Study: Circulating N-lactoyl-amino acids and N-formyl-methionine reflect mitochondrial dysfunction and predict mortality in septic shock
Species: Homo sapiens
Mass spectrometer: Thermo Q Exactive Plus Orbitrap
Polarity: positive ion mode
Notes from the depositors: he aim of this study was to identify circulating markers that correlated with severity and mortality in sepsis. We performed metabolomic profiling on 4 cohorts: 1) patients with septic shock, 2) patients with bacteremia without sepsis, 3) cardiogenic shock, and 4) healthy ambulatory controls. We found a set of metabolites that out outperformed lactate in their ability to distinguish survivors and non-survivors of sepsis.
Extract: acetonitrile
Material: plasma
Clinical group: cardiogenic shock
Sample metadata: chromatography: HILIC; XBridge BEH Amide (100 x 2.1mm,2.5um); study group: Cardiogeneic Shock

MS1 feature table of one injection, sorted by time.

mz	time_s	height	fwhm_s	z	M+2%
90.091	209	7.6e4	75	-	-
254.118	209	6.0e4	10	-	-
196.097	209	4.5e4	10	-	-
454.091	209	4.0e4	6	-	-
489.129	210	7.2e5	12	1	-
472.102	210	5.1e5	11	1	-
296.070	210	2.9e5	11	-	-
665.245	210	1.1e5	6	-	-
223.071	210	8.5e4	7	-	-
318.228	210	7.7e4	11	-	-
240.071	210	6.2e4	17	-	-
169.061	210	5.3e4	7	-	-
127.073	210	4.0e4	6	-	-
143.082	211	7.1e4	27	-	-
233.128	211	4.6e4	7	-	-
136.062	211	3.6e4	12	-	-
603.293	212	3.1e5	5	1	-
91.054	212	3.0e5	7	-	-
621.304	212	2.1e5	5	1	-
102.128	212	1.4e5	6	-	-
120.011	212	1.2e5	24	-	-
416.316	212	9.7e4	7	-	-
638.330	212	6.6e4	5	-	-
361.274	212	5.5e4	9	-	-
206.102	212	5.2e4	10	-	-
145.076	212	4.7e4	10	-	-
200.092	212	4.7e4	10	-	-
103.021	212	3.9e4	5	-	-
364.142	212	3.6e4	16	-	-
118.069	212	3.6e4	10	-	-
150.113	214	9.6e5	6	1	-
163.042	214	9.4e5	9	1	5
126.066	214	6.6e5	7	-	-
154.072	214	3.6e5	9	-	-
298.115	214	2.9e5	9	1	-
133.032	214	2.0e5	10	-	-
377.146	214	1.8e5	10	-	-
285.027	214	9.4e4	9	-	-
158.118	215	4.9e5	9	1	-
112.112	215	1.3e5	9	-	-
579.293	215	9.6e4	4	-	-
207.049	215	8.7e4	9	-	-
244.093	215	7.8e4	7	-	-
99.044	215	7.6e4	17	-	-
312.547	215	6.8e4	16	-	-
417.555	215	6.7e4	17	-	-
608.058	215	6.6e4	13	-	-
713.092	215	6.6e4	10	-	-
165.076	215	5.3e4	17	-	-
552.559	215	4.6e4	11	-	-
182.052	215	4.1e4	6	-	-
581.239	215	4.1e4	16	-	-
112.051	216	6.0e5	9	-	-
182.067	216	2.5e5	10	-	-
156.011	216	2.1e5	7	-	-
412.081	216	1.8e5	6	-	-
227.175	216	1.5e5	6	-	-
257.077	216	1.5e5	9	-	-
108.044	216	1.4e5	12	-	-
192.069	216	1.1e5	12	-	-
206.045	216	1.0e5	6	-	-
476.192	216	6.0e4	11	-	-
92.049	216	5.3e4	6	-	-
255.057	216	4.9e4	9	-	-
303.171	216	4.8e4	10	-	-
117.055	216	4.4e4	6	-	-
245.150	217	1.1e6	5	1	-
91.054	217	3.9e5	5	-	-
255.069	217	2.7e5	5	-	-
509.335	217	2.0e5	5	-	-
167.092	217	1.7e5	8	-	-
283.063	217	1.6e5	8	-	-
211.118	217	1.6e5	10	-	-
418.554	217	9.0e4	16	-	-
257.065	217	8.8e4	5	-	-
664.057	217	8.4e4	17	-	-
197.129	217	8.2e4	13	-	-
83.049	217	7.3e4	17	-	-
150.058	217	7.2e4	10	-	-
271.227	217	6.9e4	18	-	-
589.302	217	6.1e4	6	-	-
113.071	217	6.0e4	35	-	-
95.024	217	4.6e4	24	-	-
416.556	217	3.8e4	11	-	-
184.118	217	3.7e4	5	-	-
81.034	217	3.5e4	18	-	-
283.050	218	4.6e5	22	-	-
464.192	218	3.2e5	5	-	-
219.076	218	2.8e5	6	-	-
99.055	218	2.1e5	44	-	-
285.006	218	2.0e5	7	-	-
283.008	218	1.8e5	7	-	-
147.065	218	1.5e5	12	-	-
505.048	218	1.2e5	17	-	-
160.076	218	1.2e5	5	-	-
129.055	218	1.1e5	13	-	-
452.045	218	1.1e5	19	-	-
292.158	218	7.3e4	8	-	-
449.047	218	5.9e4	15	-	-
364.552	218	5.3e4	13	-	-
123.989	218	4.8e4	6	-	-
71.037	218	4.4e4	19	-	-
443.057	218	4.3e4	17	-	-
196.067	218	3.9e4	16	-	-
713.131	218	3.9e4	13	-	-
253.216	218	3.7e4	13	-	-
265.981	218	3.5e4	5	-	-
342.044	220	1.1e6	19	-	-
393.050	220	1.0e6	19	-	-
285.047	220	8.2e5	19	-	-
478.197	220	3.5e5	7	1	-
344.041	220	2.8e5	22	-	-
79.228	220	2.7e5	21	-	-
332.243	220	2.6e5	8	1	-
226.108	220	2.4e5	7	-	-
181.072	220	2.2e5	12	-	-
289.041	220	1.7e5	21	-	-
141.999	220	1.3e5	10	-	-
225.123	220	1.1e5	8	-	-
157.072	220	1.1e5	11	-	-
337.051	220	1.0e5	16	-	-
111.044	220	7.8e4	16	-	-
142.061	220	7.1e4	23	-	-
365.550	220	7.0e4	21	-	-
145.032	220	6.3e4	16	-	-
420.550	220	4.8e4	15	-	-
394.047	220	4.4e4	18	-	-
548.065	220	4.3e4	7	-	-
79.894	220	4.2e4	17	-	-
554.557	220	4.2e4	12	-	-
553.558	220	4.0e4	12	-	-
123.081	220	3.6e4	12	-	-
156.102	220	3.5e4	11	-	-
448.051	221	1.2e6	19	-	-
499.057	221	1.0e6	18	-	-
136.076	221	1.0e6	6	1	-
391.053	221	9.8e5	19	-	-
177.044	221	9.5e5	21	-	-
179.041	221	9.3e5	21	-	-
148.043	221	8.5e5	6	1	-
497.060	221	8.0e5	19	-	-
501.054	221	7.4e5	16	-	-
158.154	221	7.3e5	5	-	-
266.116	221	6.9e5	6	-	-
442.060	221	6.4e5	19	-	-
552.060	221	5.4e5	16	-	-
707.076	221	5.3e5	22	1	-
395.047	221	5.1e5	19	-	-
287.044	221	5.1e5	19	-	-
450.048	221	4.9e5	19	-	-
389.056	221	4.7e5	19	-	-
83.060	221	4.0e5	8	-	-
721.055	221	3.7e5	19	-	-
503.051	221	3.5e5	17	-	-
171.076	221	3.1e5	6	-	-
495.063	221	3.0e5	13	-	-
199.083	221	2.8e5	12	-	-
550.062	221	2.8e5	19	-	-
607.059	221	2.7e5	16	-	-
658.067	221	2.5e5	16	-	-
101.071	221	2.4e5	11	-	-
219.113	221	2.3e5	5	-	-
605.062	221	2.2e5	21	1	-
660.064	221	2.1e5	16	-	-
79.006	221	2.1e5	16	-	-
79.450	221	1.9e5	17	-	-
232.044	221	1.8e5	19	-	-
397.044	221	1.8e5	19	-	-
339.048	221	1.8e5	16	-	-
319.165	221	1.7e5	8	-	-
872.076	221	1.7e5	11	1	78
158.081	221	1.7e5	17	-	-
609.055	221	1.6e5	17	-	-
662.060	221	1.5e5	21	-	-
445.054	221	1.5e5	21	-	-
603.064	221	1.4e5	18	-	-
447.051	221	1.3e5	18	-	-
245.104	221	1.1e5	5	-	-
79.672	221	1.0e5	19	-	-
190.098	221	9.9e4	5	-	-
310.176	221	9.9e4	13	-	-
656.069	221	9.7e4	23	-	-
78.784	221	9.3e4	19	-	-
723.052	221	8.4e4	17	-	-
220.097	221	7.9e4	5	-	-
311.548	221	7.6e4	17	-	-
392.051	221	7.1e4	18	-	-
419.552	221	7.1e4	16	-	-
877.068	221	6.8e4	19	1	-
316.096	221	5.7e4	10	-	-
611.053	221	5.4e4	18	-	-
712.567	221	5.3e4	15	-	-
549.064	221	5.3e4	19	-	-
120.081	221	5.2e4	11	-	-
207.113	221	5.1e4	10	-	-
821.070	221	5.0e4	11	-	-
558.051	221	4.7e4	12	-	-
119.126	221	4.6e4	22	-	-
71.061	221	3.9e4	32	-	-
299.258	221	3.8e4	11	-	-
